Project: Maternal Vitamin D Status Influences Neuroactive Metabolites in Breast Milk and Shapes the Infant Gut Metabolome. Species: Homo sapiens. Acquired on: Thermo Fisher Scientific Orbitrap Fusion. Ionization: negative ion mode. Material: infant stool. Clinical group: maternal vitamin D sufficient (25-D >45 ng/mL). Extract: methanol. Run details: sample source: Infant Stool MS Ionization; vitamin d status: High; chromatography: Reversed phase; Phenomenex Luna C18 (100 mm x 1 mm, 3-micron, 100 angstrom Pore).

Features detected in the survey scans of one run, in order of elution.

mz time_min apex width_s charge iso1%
115.921 20.24 2.8e4 39 - -
459.273 20.25 8.6e4 10 - -
112.986 20.25 7.8e4 10 - -
427.262 20.25 3.6e4 11 - -
362.983 20.26 2.4e4 11 - -
117.929 20.28 4.5e4 2 - -
117.019 20.30 5.1e4 4 1 6
362.955 20.31 2.4e4 19 - -
362.983 20.32 2.3e4 11 - -
335.223 20.33 9.2e4 21 1 26
117.929 20.33 4.6e4 4 1 12
409.343 20.34 2.9e4 9 - -
117.019 20.35 5.5e4 3 - -
145.051 20.35 3.7e4 10 - -
115.921 20.36 3.0e4 4 - -
333.207 20.36 2.7e4 13 1 27
169.993 20.39 4.8e4 40 - -
117.929 20.39 4.1e4 2 - -
146.923 20.39 2.0e4 14 - -
144.067 20.41 6.1e4 12 - -
146.939 20.41 4.6e4 19 - -
312.226 20.41 3.5e4 10 1 14
117.019 20.43 4.9e4 5 - -
112.986 20.44 8.4e4 10 - -
447.239 20.44 2.5e4 9 1 35
213.964 20.45 1.1e5 26 - -
100.934 20.45 2.7e4 93 - -
178.840 20.45 1.8e4 230 - -
637.395 20.46 3.3e4 10 - -
515.305 20.46 2.7e4 36 - -
362.956 20.46 2.5e4 5 - -
425.200 20.46 2.1e4 24 1 27
145.051 20.47 4.0e4 4 - -
213.983 20.48 5.6e4 100 - -
146.939 20.48 4.9e4 3 - -
117.929 20.49 4.9e4 7 - -
595.385 20.50 8.8e4 12 - -
362.983 20.50 2.2e4 7 - -
296.119 20.50 2.0e4 17 - -
145.931 20.52 4.9e4 92 - -
596.388 20.53 3.3e4 11 - -
146.923 20.56 1.9e4 2 - -
144.067 20.59 5.9e4 4 - -
362.984 20.59 2.3e4 3 - -
117.019 20.59 5.4e4 11 - -
397.205 20.59 2.7e4 27 1 27
362.955 20.59 2.0e4 6 - -
497.294 20.61 3.7e4 37 - -
362.956 20.62 2.3e4 19 - -
112.986 20.63 8.7e4 11 - -
202.071 20.65 1.9e4 1 - -
174.956 20.65 5.6e4 28 - -
112.986 20.66 8.9e4 6 - -
144.067 20.70 6.2e4 13 - -
117.019 20.70 5.6e4 2 - -
344.658 20.70 2.7e4 28 - -
190.928 20.70 9.3e4 295 - -
145.051 20.70 3.7e4 8 - -
333.207 20.73 4.5e4 11 1 25
117.929 20.74 4.3e4 2 - -
117.019 20.75 5.2e4 4 - -
640.414 20.76 2.6e4 11 1 31
427.179 20.76 2.4e4 17 - -
146.923 20.78 2.1e4 8 - -
639.411 20.79 6.9e4 8 - -
362.983 20.79 2.4e4 11 - -
174.956 20.81 5.3e4 3 - -
447.311 20.81 2.3e4 9 1 29
443.174 20.81 1.9e4 20 1 23
344.156 20.82 6.0e4 32 - -
146.923 20.82 2.1e4 5 - -
112.986 20.82 8.9e4 10 - -
117.019 20.82 5.3e4 3 - -
144.923 20.82 4.0e4 128 - -
315.254 20.82 2.6e4 10 1 23
313.238 20.82 2.1e4 8 - -
335.223 20.83 8.2e4 14 1 22
117.019 20.86 5.1e4 2 - -
362.956 20.86 2.3e4 8 - -
174.956 20.87 5.5e4 18 - -
362.983 20.87 2.1e4 10 - -
473.178 20.88 1.9e4 12 - -
144.067 20.89 6.0e4 4 - -
146.923 20.89 1.9e4 2 - -
117.929 20.91 4.8e4 7 - -
145.051 20.92 3.4e4 4 - -
311.169 20.92 2.2e4 289 - -
581.369 20.92 1.9e4 10 1 53
117.019 20.93 5.3e4 8 - -
115.921 20.93 3.3e4 17 - -
362.956 20.93 2.6e4 8 - -
609.364 20.94 2.2e4 10 - -
145.051 20.95 3.4e4 2 - -
596.388 20.95 2.3e4 12 1 23
146.923 20.96 1.9e4 4 - -
595.385 20.97 6.0e4 10 - -
509.297 20.97 4.3e4 9 - -
577.374 20.97 3.2e4 9 - -
362.982 20.98 2.2e4 10 - -
117.929 20.99 4.3e4 3 - -
